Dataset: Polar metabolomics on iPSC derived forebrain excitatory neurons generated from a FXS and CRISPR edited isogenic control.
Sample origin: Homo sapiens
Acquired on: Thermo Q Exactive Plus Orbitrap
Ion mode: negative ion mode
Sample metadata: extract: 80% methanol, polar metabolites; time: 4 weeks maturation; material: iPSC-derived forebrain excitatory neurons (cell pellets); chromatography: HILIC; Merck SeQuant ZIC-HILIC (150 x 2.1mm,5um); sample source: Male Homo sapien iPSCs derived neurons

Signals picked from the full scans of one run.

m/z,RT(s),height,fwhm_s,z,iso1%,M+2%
214.073,915,1.9e5,20,-,-,-
117.020,915,1.7e5,10,-,-,-
158.035,915,1.3e5,16,-,-,-
200.057,915,1.3e5,19,-,-,-
132.019,915,1.2e5,19,-,-,-
162.078,915,1.2e5,29,-,-,-
203.057,915,1.2e5,15,-,-,-
134.071,915,1.1e5,23,-,-,-
118.003,915,1.1e5,9,-,-,-
89.013,915,1.0e5,20,-,-,-
172.051,915,1.0e5,19,-,-,-
177.041,915,9.7e4,13,-,-,-
151.061,915,9.6e4,20,-,-,-
191.093,915,9.3e4,17,-,-,-
154.061,915,8.5e4,32,-,-,-
104.024,915,8.3e4,16,-,-,-
143.035,915,8.2e4,17,-,-,-
176.082,915,8.1e4,19,-,-,-
199.073,915,7.7e4,19,-,-,-
240.089,915,7.6e4,20,-,-,-
219.088,915,7.4e4,19,-,-,-
126.030,915,6.9e4,15,-,-,-
115.029,915,6.7e4,20,-,-,-
170.046,915,6.6e4,20,-,-,-
212.057,915,6.6e4,20,-,-,-
207.088,915,6.6e4,13,-,-,-
182.046,915,6.5e4,20,-,-,-
146.046,915,6.2e4,16,-,-,-
144.019,915,6.1e4,19,-,-,-
244.084,915,6.1e4,19,-,-,-
163.050,915,6.0e4,15,-,-,-
132.039,915,6.0e4,23,-,-,-
168.041,915,5.8e4,12,-,-,-
93.044,915,5.8e4,10,-,-,-
192.077,915,5.7e4,29,-,-,-
123.038,915,5.6e4,17,-,-,-
187.073,915,5.6e4,17,-,-,-
158.054,915,5.4e4,12,-,-,-
155.045,915,5.4e4,26,-,-,-
76.003,915,5.4e4,20,-,-,-
215.068,915,5.4e4,19,-,-,-
246.100,915,5.3e4,22,-,-,-
201.089,915,5.3e4,17,-,-,-
97.003,915,5.3e4,20,-,-,-
188.046,915,5.3e4,17,-,-,-
197.083,915,5.0e4,19,-,-,-
231.088,915,5.0e4,6,-,-,-
178.073,915,5.0e4,17,-,-,-
164.065,915,4.9e4,20,-,-,-
215.057,915,4.9e4,19,-,-,-
174.041,915,4.9e4,16,-,-,-
206.068,915,4.8e4,17,-,-,-
126.019,915,4.8e4,12,-,-,-
108.032,915,4.7e4,12,-,-,-
172.070,915,4.7e4,25,-,-,-
119.043,915,4.7e4,19,-,-,-
149.082,915,4.6e4,12,-,-,-
256.084,915,4.5e4,15,-,-,-
109.003,915,4.5e4,12,-,-,-
218.104,915,4.5e4,22,-,-,-
168.077,915,4.3e4,16,-,-,-
281.116,915,4.2e4,7,-,-,-
187.081,915,4.2e4,13,-,-,-
164.057,915,4.1e4,19,-,-,-
176.065,915,4.1e4,15,-,-,-
186.041,915,4.1e4,16,-,-,-
132.030,915,4.1e4,10,-,-,-
131.043,915,4.1e4,9,-,-,-
131.060,915,4.0e4,17,-,-,-
160.070,915,3.9e4,17,-,-,-
171.030,915,3.8e4,7,-,-,-
124.014,915,3.8e4,9,-,-,-
259.095,915,3.6e4,12,-,-,-
72.992,915,3.6e4,30,-,-,-
148.961,915,3.6e4,6,-,-,-
153.066,915,3.5e4,13,-,-,-
167.045,915,3.5e4,13,-,-,-
206.057,915,3.4e4,7,-,-,-
174.030,915,3.4e4,16,-,-,-
181.072,915,3.3e4,20,-,-,-
249.089,915,3.3e4,15,-,-,-
141.020,915,3.3e4,7,-,-,-
219.052,915,3.3e4,6,-,-,-
175.025,915,3.2e4,9,-,-,-
154.025,915,3.1e4,9,-,-,-
273.111,915,3.0e4,19,-,-,-
248.079,915,3.0e4,13,-,-,-
228.089,916,1.4e5,20,-,-,-
225.089,917,1.3e5,19,-,-,-
241.084,917,8.9e4,20,-,-,-
215.093,917,8.3e4,13,-,-,-
232.084,917,7.9e4,16,-,-,-
84.019,917,6.9e4,19,-,-,-
239.105,917,6.1e4,18,-,-,-
267.100,917,5.6e4,19,-,-,-
269.116,917,5.2e4,15,-,-,-
119.035,917,5.1e4,19,-,-,-
122.071,917,4.4e4,17,-,-,-
197.057,917,4.3e4,17,-,-,-
221.068,917,4.2e4,10,-,-,-
95.060,917,4.0e4,35,-,-,-
222.078,917,3.5e4,13,-,-,-
254.105,917,3.3e4,20,-,-,-
257.079,917,3.2e4,23,-,-,-
283.096,917,3.1e4,9,-,-,-
240.100,917,3.0e4,6,-,-,-
112.050,918,4.1e4,30,-,-,-
187.098,918,3.4e4,32,-,-,-
74.992,920,1.3e5,70,-,-,-
182.056,920,5.1e4,17,-,-,-
165.018,920,3.2e4,6,-,-,-
151.039,921,3.0e4,7,-,-,-
140.965,923,3.0e4,25,-,-,-
117.019,927,1.6e5,7,-,-,-
143.035,927,1.2e5,6,-,-,-
226.073,927,9.5e4,4,-,-,-
255.100,927,8.3e4,4,-,-,-
242.105,927,7.5e4,4,-,-,-
123.030,927,6.8e4,30,-,-,-
244.084,927,6.1e4,5,-,-,-
115.014,927,6.0e4,19,-,-,-
223.073,927,5.7e4,4,-,-,-
127.014,927,5.6e4,6,-,-,-
227.068,927,5.5e4,4,-,-,-
186.067,927,5.4e4,6,-,-,-
135.038,927,5.1e4,7,-,-,-
201.089,927,4.8e4,7,-,-,-
251.105,927,4.8e4,4,-,-,-
174.030,927,4.5e4,4,-,-,-
72.008,927,4.4e4,54,-,-,-
242.068,927,4.4e4,6,-,-,-
137.071,927,4.2e4,6,-,-,-
108.032,927,4.1e4,10,-,-,-
215.057,927,4.0e4,9,-,-,-
221.068,927,4.0e4,6,-,-,-
160.070,927,3.9e4,9,-,-,-
187.073,927,3.9e4,7,-,-,-
227.105,927,3.9e4,4,-,-,-
226.109,927,3.9e4,4,-,-,-
123.066,927,3.8e4,7,-,-,-
224.057,927,3.7e4,4,-,-,-
231.100,927,3.7e4,4,-,-,-
167.045,927,3.6e4,7,-,-,-
116.931,927,3.5e4,9,-,-,-
204.077,927,3.4e4,12,-,-,-
136.014,927,3.4e4,7,-,-,-
139.061,927,3.3e4,16,-,-,-
121.059,927,3.3e4,7,-,-,-
161.035,927,3.3e4,6,-,-,-
181.051,927,3.2e4,6,-,-,-
121.003,927,3.2e4,10,-,-,-
115.920,927,3.1e4,41,-,-,-
274.095,927,3.0e4,4,-,-,-
148.961,928,3.4e4,19,-,-,-
91.039,931,3.3e4,12,-,-,-
117.020,936,1.3e5,10,-,-,-
76.003,936,6.1e4,13,-,-,-
160.892,937,4.1e4,62,-,-,-
131.043,937,3.9e4,7,-,-,-
122.966,939,3.5e4,23,-,-,-
156.894,939,3.3e4,25,-,-,-
141.091,939,3.0e4,32,-,-,-
151.039,940,3.8e4,9,-,-,-
117.019,941,1.1e5,6,-,-,-
115.014,941,4.4e4,6,-,-,-
97.003,941,4.3e4,13,-,-,-
139.061,941,3.2e4,12,-,-,-
119.035,943,4.6e4,15,-,-,-
174.041,943,4.5e4,17,-,-,-
199.133,943,3.8e4,35,-,-,-
71.012,943,3.3e4,16,-,-,-
213.186,946,3.7e4,20,-,-,-
117.020,949,1.3e5,7,-,-,-
212.057,949,7.2e4,15,-,-,-
144.019,949,6.2e4,13,-,-,-
141.020,949,4.0e4,12,-,-,-
109.003,949,3.9e4,6,-,-,-
101.034,949,3.4e4,10,-,-,-
180.041,949,3.3e4,6,-,-,-
294.111,949,3.2e4,17,-,-,-
245.079,949,3.1e4,4,-,-,-
167.045,949,3.0e4,9,-,-,-
159.893,950,3.6e4,45,-,-,-
137.054,952,3.8e4,17,-,-,-
151.039,952,3.3e4,19,-,-,-
107.037,953,5.2e4,6,-,-,-
220.084,953,4.7e4,19,-,-,-
197.083,953,4.5e4,16,-,-,-
215.057,953,4.2e4,10,-,-,-
182.056,953,4.1e4,16,-,-,-
188.046,953,3.8e4,10,-,-,-
206.068,953,3.8e4,10,-,-,-
116.923,953,3.7e4,20,-,-,-
155.045,953,3.4e4,17,-,-,-
145.040,953,3.3e4,13,-,-,-
234.099,953,3.2e4,14,-,-,-
188.082,953,3.2e4,6,-,-,-
131.090,955,3.1e4,28,-,-,-
116.932,957,3.8e4,10,-,-,-
221.068,957,3.7e4,3,-,-,-
